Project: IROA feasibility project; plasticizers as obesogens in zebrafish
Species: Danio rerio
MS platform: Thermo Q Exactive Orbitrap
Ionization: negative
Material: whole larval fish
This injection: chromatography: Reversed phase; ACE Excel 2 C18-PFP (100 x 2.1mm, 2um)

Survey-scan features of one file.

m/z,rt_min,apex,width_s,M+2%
232.914,11.10,2.3e4,30,-
129.976,11.10,9.9e4,30,-
215.164,11.11,5.3e4,2,-
179.071,11.12,7.3e4,3,-
180.079,11.12,4.9e4,3,-
213.149,11.12,1.5e5,3,-
92.025,11.12,4.0e4,2,-
247.058,11.12,2.2e4,3,-
281.137,11.12,2.1e4,3,-
307.130,11.15,7.3e4,2,-
378.919,11.15,4.1e4,29,-
190.051,11.15,4.0e4,2,-
231.931,11.15,1.9e4,30,-
92.025,11.16,4.4e4,2,-
285.065,11.16,4.1e4,3,13
128.959,11.16,2.2e4,30,-
240.059,11.16,1.3e5,3,-
223.028,11.16,9.1e4,3,-
241.055,11.16,7.4e4,3,-
275.037,11.16,2.5e4,3,-
301.166,11.17,3.8e4,2,-
356.132,11.18,6.6e4,2,-
92.025,11.18,4.8e4,4,-
265.143,11.18,2.2e4,2,-
139.999,11.19,3.5e4,2,-
85.004,11.20,6.5e4,29,-
197.990,11.20,2.7e4,5,-
281.002,11.20,3.7e4,6,-
237.075,11.21,9.3e4,3,-
125.097,11.21,6.3e4,3,-
211.134,11.21,3.9e4,3,-
299.186,11.21,1.1e5,3,-
197.021,11.22,4.5e4,8,-
353.234,11.22,2.8e4,2,-
93.008,11.22,3.6e4,17,-
90.999,11.23,2.6e4,25,-
190.929,11.24,1.3e5,83,-
351.218,11.24,5.3e4,3,-
520.909,11.25,1.9e4,29,-
92.025,11.26,4.8e4,3,-
227.129,11.28,1.2e5,3,-
255.160,11.29,2.2e4,3,-
287.186,11.29,3.9e4,5,-
171.066,11.30,1.6e5,3,-
356.132,11.30,6.2e4,3,-
199.097,11.30,4.1e4,5,-
92.025,11.31,4.9e4,3,-
140.986,11.31,7.1e4,83,-
144.961,11.32,4.7e4,3,-
187.134,11.32,4.6e4,3,-
256.939,11.32,3.5e4,3,66
192.946,11.32,2.2e4,3,-
290.198,11.32,2.1e4,12,-
146.939,11.33,1.1e5,83,-
112.989,11.34,6.3e4,8,-
146.966,11.34,4.5e4,30,-
112.954,11.34,2.0e4,29,-
221.082,11.35,7.2e4,3,-
92.025,11.35,4.7e4,1,-
452.921,11.35,2.9e4,29,-
243.160,11.35,2.3e4,3,-
185.118,11.36,3.0e4,3,-
248.960,11.36,1.5e5,30,-
238.931,11.36,4.1e4,30,-
384.936,11.37,4.0e4,29,-
306.919,11.37,3.7e4,29,-
316.947,11.37,8.0e4,29,-
135.971,11.38,4.4e4,30,-
152.035,11.38,3.3e4,5,-
120.057,11.39,2.5e4,32,-
239.129,11.39,2.1e4,2,-
468.087,11.40,4.6e4,1,-
462.069,11.40,4.2e4,2,-
271.192,11.40,2.3e4,2,-
390.069,11.40,2.3e4,1,-
348.085,11.40,1.9e4,1,-
410.053,11.40,1.9e4,1,-
116.025,11.41,2.9e4,33,-
289.069,11.41,2.7e4,2,-
687.211,11.41,2.5e4,1,-
620.230,11.41,3.5e4,2,-
310.128,11.41,5.4e4,2,-
360.110,11.41,5.3e4,2,-
92.007,11.42,1.1e5,19,-
384.083,11.42,5.9e4,2,-
609.194,11.42,2.0e4,1,-
613.207,11.42,9.0e4,2,-
832.333,11.42,7.0e4,2,-
103.055,11.42,3.1e4,2,-
164.072,11.42,3.1e4,2,-
146.061,11.42,3.2e4,2,-
619.222,11.43,1.1e5,2,-
263.671,11.43,9.2e4,3,-
118.066,11.43,7.8e4,2,-
98.995,11.44,7.3e4,2,-
100.961,11.44,2.5e4,33,-
878.367,11.44,9.7e4,1,-
263.684,11.44,5.0e4,1,-
189.783,11.44,1.0e5,2,-
264.572,11.44,8.8e4,1,-
